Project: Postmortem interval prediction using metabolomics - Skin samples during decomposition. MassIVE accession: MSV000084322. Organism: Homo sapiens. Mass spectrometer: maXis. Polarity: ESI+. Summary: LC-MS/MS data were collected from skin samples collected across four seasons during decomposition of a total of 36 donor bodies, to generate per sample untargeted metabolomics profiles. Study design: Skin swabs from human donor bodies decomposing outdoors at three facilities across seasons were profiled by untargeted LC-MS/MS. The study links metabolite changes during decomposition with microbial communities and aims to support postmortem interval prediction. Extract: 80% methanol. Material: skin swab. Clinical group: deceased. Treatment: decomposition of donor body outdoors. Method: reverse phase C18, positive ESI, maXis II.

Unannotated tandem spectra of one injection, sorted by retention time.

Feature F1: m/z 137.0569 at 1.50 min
mass/charge: 91.055 109.064 137.058
Height: 142 116 1000

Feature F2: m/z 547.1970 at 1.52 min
mass/charge: 233.078 337.104 338.108
Height: 278 1000 248

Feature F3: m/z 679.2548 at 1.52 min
mass/charge: 337.034 337.104 338.061 338.100 365.137 366.137 367.156
Height: 47 749 41 73 1000 293 55

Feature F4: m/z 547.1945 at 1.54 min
mass/charge: 233.076 337.102 338.109
Height: 146 1000 205

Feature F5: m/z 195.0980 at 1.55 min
mass/charge: 95.080 177.098 189.030 195.101
Height: 68 105 98 1000

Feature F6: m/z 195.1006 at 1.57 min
mass/charge: 137.062 177.137 178.037 179.094 190.041 195.104
Height: 92 156 49 64 169 1000

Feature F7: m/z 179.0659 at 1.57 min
mass/charge: 106.036 125.096 179.064
Height: 178 229 1000

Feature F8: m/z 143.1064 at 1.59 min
mass/charge: 97.100 100.992 105.035 107.082 124.068 125.094
Height: 589 241 344 252 200 1000

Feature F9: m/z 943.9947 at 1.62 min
mass/charge: 248.922 349.991 383.085 424.920 458.704 478.929 482.950 536.621 669.823 724.274 739.873 745.698 773.193 783.096 783.821 902.021 918.292 939.002 943.989
Height: 70 140 70 95 38 123 97 40 85 95 44 42 64 47 61 38 49 55 1000

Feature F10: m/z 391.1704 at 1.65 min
mass/charge: 113.089 129.059 149.025 149.059 168.993 181.080 182.067 183.104 218.992 223.027 233.077 234.077 235.091 247.090 262.083 266.107 335.133 347.186
Height: 50 43 67 46 62 164 58 43 34 33 1000 198 59 47 33 42 38 45

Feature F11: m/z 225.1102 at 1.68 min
mass/charge: 109.066 127.114 164.125 182.910 183.099 190.145 206.119 207.103 209.121 225.112
Height: 147 116 194 161 102 144 244 105 108 1000

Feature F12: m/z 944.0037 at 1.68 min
mass/charge: 233.023 233.072 241.825 261.061 289.072 304.943 315.948 317.008 335.923 337.102 339.921 413.150 455.689 536.005 544.190 580.088 658.265 661.098 682.806 684.437 713.303 742.862 791.003 809.587 923.340 924.707 941.123 943.999
Height: 68 76 32 90 44 98 86 19 58 64 97 36 31 27 49 108 37 64 22 27 64 68 27 31 61 31 36 1000

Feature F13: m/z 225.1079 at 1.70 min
mass/charge: 85.068 99.020 105.033 111.044 139.069 168.053 171.093 212.991 213.978 223.057 225.109
Height: 182 219 178 37 114 178 120 154 43 151 1000

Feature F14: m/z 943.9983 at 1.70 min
mass/charge: 213.818 224.976 231.059 245.974 301.147 320.979 339.026 362.765 378.091 413.150 423.998 495.853 540.893 565.960 649.829 671.082 677.980 729.056 732.817 733.618 808.998 930.708 940.181 944.004
Height: 49 82 96 118 52 104 99 78 101 106 92 59 127 73 52 54 89 75 59 89 87 28 120 1000

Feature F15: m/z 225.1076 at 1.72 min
mass/charge: 76.976 105.034 109.070 153.088 159.971 163.154 167.078 200.977 206.975 207.106 207.130 209.225 209.844 211.146 213.976 221.049 225.108
Height: 28 71 101 62 65 93 82 28 33 114 63 28 27 85 93 99 1000

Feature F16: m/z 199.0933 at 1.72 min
mass/charge: 94.055 111.113 140.045 154.934 155.065 167.025 175.974 181.030 182.090
Height: 663 675 863 225 1000 725 688 837 925

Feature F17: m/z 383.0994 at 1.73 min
mass/charge: 105.032 145.048 183.094 192.064 208.993 209.089 211.097 222.114 223.090 223.119 225.111 227.082 247.059 247.074 251.087 253.046 260.983 307.113 326.034 349.215 350.250 350.319 353.166 361.032 363.256 365.154 367.122 383.099
Height: 77 88 199 97 125 63 102 48 120 66 81 63 66 81 111 93 61 63 115 66 93 93 63 81 63 72 45 1000

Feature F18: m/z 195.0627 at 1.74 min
mass/charge: 95.088 105.031 111.044 133.090 135.104 176.099 177.150 180.046 183.013 195.061
Height: 36 30 40 30 35 39 28 29 21 1000

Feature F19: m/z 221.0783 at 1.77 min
mass/charge: 101.062 103.121 105.015 105.034 121.107 139.030 163.084 178.126 185.071 185.167 198.956 217.054 221.075
Height: 161 41 124 106 83 163 101 69 117 145 41 145 1000

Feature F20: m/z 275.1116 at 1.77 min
mass/charge: 183.095 197.976 201.037 218.108 235.100 239.092 251.995 275.110
Height: 100 44 88 115 63 81 167 1000

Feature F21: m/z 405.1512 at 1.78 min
mass/charge: 105.025 143.081 163.072 180.027 185.048 195.066 207.055 209.083 233.073 234.055 240.914 244.151 247.050 261.106 263.061 274.208 283.031 299.152 337.103 339.099 339.221 349.097 357.229 391.044 405.152
Height: 137 133 106 75 100 183 129 81 1000 179 69 42 119 108 69 71 75 102 48 140 162 83 108 88 31

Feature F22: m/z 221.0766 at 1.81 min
mass/charge: 105.024 129.039 161.999 185.094 196.978 215.119 221.075
Height: 111 362 347 246 221 327 1000

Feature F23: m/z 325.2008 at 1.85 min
mass/charge: 95.076 129.094 137.131 167.073 167.138 170.128 171.142 183.062 183.102 195.056 197.107 224.209 227.101 257.055 266.251 267.261 269.100 272.049 279.152 279.224 285.065 303.291 305.005 310.292 325.202
Height: 48 177 60 191 148 162 185 316 122 120 157 174 142 131 51 151 128 151 117 125 114 142 148 51 1000

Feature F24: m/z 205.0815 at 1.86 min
mass/charge: 99.083 105.024 169.093 181.005 181.999 187.073
Height: 914 1000 371 535 362 328

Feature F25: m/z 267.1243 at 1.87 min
mass/charge: 94.060 105.030 110.105 125.048 166.001 185.154 205.077 209.088 210.079 211.052 215.017 263.056 265.139 265.234
Height: 433 433 409 213 472 354 252 449 409 362 1000 197 606 346

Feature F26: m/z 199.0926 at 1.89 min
mass/charge: 105.021 109.092 119.085 139.077 163.068 167.039 181.082 181.128 183.034 183.088 197.009 199.093
Height: 47 53 83 52 59 63 99 59 53 40 40 1000

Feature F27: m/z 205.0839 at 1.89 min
mass/charge: 90.013 147.046 181.047 205.081
Height: 224 473 287 1000

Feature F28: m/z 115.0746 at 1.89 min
mass/charge: 97.070 115.072
Height: 307 1000

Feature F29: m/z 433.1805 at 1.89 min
mass/charge: 118.075 135.001 169.015 175.890 181.049 182.035 183.102 221.037 223.094 225.113 226.115 232.981 233.075 234.056 236.105 261.113 263.119 273.140 311.181 321.095
Height: 48 61 46 36 97 50 43 56 187 232 54 107 1000 42 66 115 53 58 51 35

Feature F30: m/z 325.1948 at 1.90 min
mass/charge: 102.065 105.039 129.093 155.044 167.054 168.073 177.171 179.072 183.107 207.044 211.057 213.016 215.021 224.124 251.119 255.062 265.251 274.016 275.125 277.100 279.223 309.136 323.074 323.151 323.184 323.208 323.285 325.192
Height: 192 114 240 263 120 123 169 130 140 136 188 120 159 120 88 136 344 133 114 185 192 156 169 127 208 120 127 1000

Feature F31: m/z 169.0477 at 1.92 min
mass/charge: 96.089 123.104 141.055 151.039 151.069 161.005 169.046
Height: 79 63 109 88 116 107 1000

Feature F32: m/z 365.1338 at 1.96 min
mass/charge: 185.113 192.184 193.083 209.078 223.063 223.090 233.083 243.083 251.070 303.119 303.146 327.818 339.230 341.175 345.215 352.784 357.244 363.205 365.131
Height: 6 5 10 9 10 28 9 9 13 6 10 15 7 6 7 6 9 11 1000

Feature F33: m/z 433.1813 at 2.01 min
mass/charge: 101.054 123.052 221.043 223.093 224.099 225.109 229.094 232.883 233.076 234.048 234.082 249.067 262.097 334.104 431.260
Height: 35 33 38 299 41 79 34 33 1000 41 115 51 35 31 35

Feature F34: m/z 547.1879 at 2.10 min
mass/charge: 233.079 337.102 338.105 339.103
Height: 161 1000 203 43

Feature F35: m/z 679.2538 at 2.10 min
mass/charge: 337.104 338.107 365.133 366.080 366.144 367.140
Height: 482 193 1000 31 180 34

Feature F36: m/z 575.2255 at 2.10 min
mass/charge: 124.970 173.054 189.044 207.065 227.102 228.003 233.072 235.090 243.052 243.101 257.051 261.078 261.107 265.087 276.067 288.115 291.116 303.050 337.101 337.997 338.104 365.060 365.137 366.134 367.140 467.044 513.178 529.296
Height: 38 44 46 49 35 36 40 44 36 42 39 121 358 40 44 39 40 39 1000 40 246 99 942 194 88 40 49 38

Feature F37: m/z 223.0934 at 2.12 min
mass/charge: 167.104 178.037 181.083 195.146 201.021 207.044 218.081 220.073 223.093
Height: 55 18 38 68 39 32 41 41 1000

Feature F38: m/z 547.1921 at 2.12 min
mass/charge: 233.077 337.022 337.103 338.079 338.111
Height: 108 39 1000 105 195

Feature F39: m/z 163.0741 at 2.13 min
mass/charge: 105.033 106.035 129.059 129.084 163.071
Height: 705 141 88 68 1000

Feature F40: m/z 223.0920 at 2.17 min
mass/charge: 99.083 172.947 175.114 179.053 181.111 191.974 205.081 206.074 206.102 207.090 207.138 217.077 223.095
Height: 52 46 46 41 43 11 47 53 17 43 70 55 1000

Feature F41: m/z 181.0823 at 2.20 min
mass/charge: 95.046 105.035 121.062 135.061 136.082 153.082 157.969 159.852 159.975 163.036 163.076 164.080 165.061 165.093 165.107 172.131 181.085
Height: 75 93 64 77 69 98 87 66 103 69 221 84 74 75 118 115 1000

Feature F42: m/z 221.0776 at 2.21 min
mass/charge: 112.980 125.058 136.106 178.996 187.088 187.141 188.026 189.112 197.074 203.133 205.096 206.108 213.973 221.078
Height: 32 43 46 25 39 13 38 17 38 14 25 16 19 1000

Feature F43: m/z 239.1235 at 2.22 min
mass/charge: 95.077 105.032 107.076 113.020 113.061 133.073 137.130 149.138 162.973 163.034 163.072 164.076 177.093 181.044 187.009 188.025 208.996 215.015 217.035 223.114
Height: 162 470 108 86 125 126 86 86 123 100 1000 212 123 97 104 145 39 104 100 82

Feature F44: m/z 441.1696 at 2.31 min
mass/charge: 105.031 181.044 195.095 196.106 203.124 204.081 207.043 211.098 214.113 223.094 232.974 233.041 233.077 234.013 234.092 237.099 263.082 263.146 264.183 277.044 281.040 281.073 281.096 281.146 296.047 380.100 397.018 441.169
Height: 145 141 132 147 127 207 156 158 156 130 125 207 813 119 103 145 154 134 108 169 110 116 116 105 105 156 163 1000

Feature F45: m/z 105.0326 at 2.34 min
mass/charge: 95.046 105.033
Height: 161 1000

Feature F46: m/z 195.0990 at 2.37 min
mass/charge: 109.071 129.057 133.086 136.077 167.074 171.025 171.968 177.092 177.119 179.106 195.098
Height: 79 45 77 109 24 43 126 91 36 209 1000

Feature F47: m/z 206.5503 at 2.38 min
mass/charge: 95.081 105.034 107.085 119.039 143.107 159.103 166.123 170.091 176.072 187.095 188.042 188.075 188.106 189.067 189.110 198.036 199.060 205.032
Height: 300 1000 414 364 407 628 307 464 364 257 300 521 314 379 564 257 236 364

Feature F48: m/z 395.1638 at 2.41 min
mass/charge: 207.104 209.077 210.082 211.092 233.077 393.158 393.204
Height: 76 1000 110 41 43 74 254

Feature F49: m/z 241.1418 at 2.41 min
mass/charge: 85.057 94.054 95.036 105.047 125.097 130.045 139.079 139.098 141.094 149.126 154.088 163.114 164.082 165.084 179.110 179.142 180.145 184.085 193.121 197.120 197.151 207.131 217.061 223.092 223.136 224.138 225.110 233.059
Height: 571 524 595 619 452 389 389 508 667 500 460 365 1000 333 373 444 460 421 397 810 341 444 500 405 881 976 437 405

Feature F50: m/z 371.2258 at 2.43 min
mass/charge: 89.047 89.061 90.064 133.086 175.092 177.070 177.110 178.105 181.090 184.078 191.091 206.980 209.080 217.046 221.102 231.045 233.063 235.134 239.089 251.126 263.036 265.130 283.173 327.208 351.218 369.143 369.198 371.221
Height: 43 112 55 684 70 51 247 50 73 64 46 42 59 46 54 48 78 55 60 40 48 54 90 165 40 75 46 1000

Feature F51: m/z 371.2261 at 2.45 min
mass/charge: 89.059 111.071 133.099 177.095 179.128 183.091 194.961 207.080 207.121 211.045 211.088 215.139 219.014 221.129 245.088 283.170 295.112 309.095 309.153 313.056 326.032 327.162 351.136 353.123 365.180 369.117 369.179 369.235
Height: 1000 594 802 653 485 416 514 663 455 554 485 752 435 445 514 455 435 435 426 475 495 514 416 564 416 455 871 455
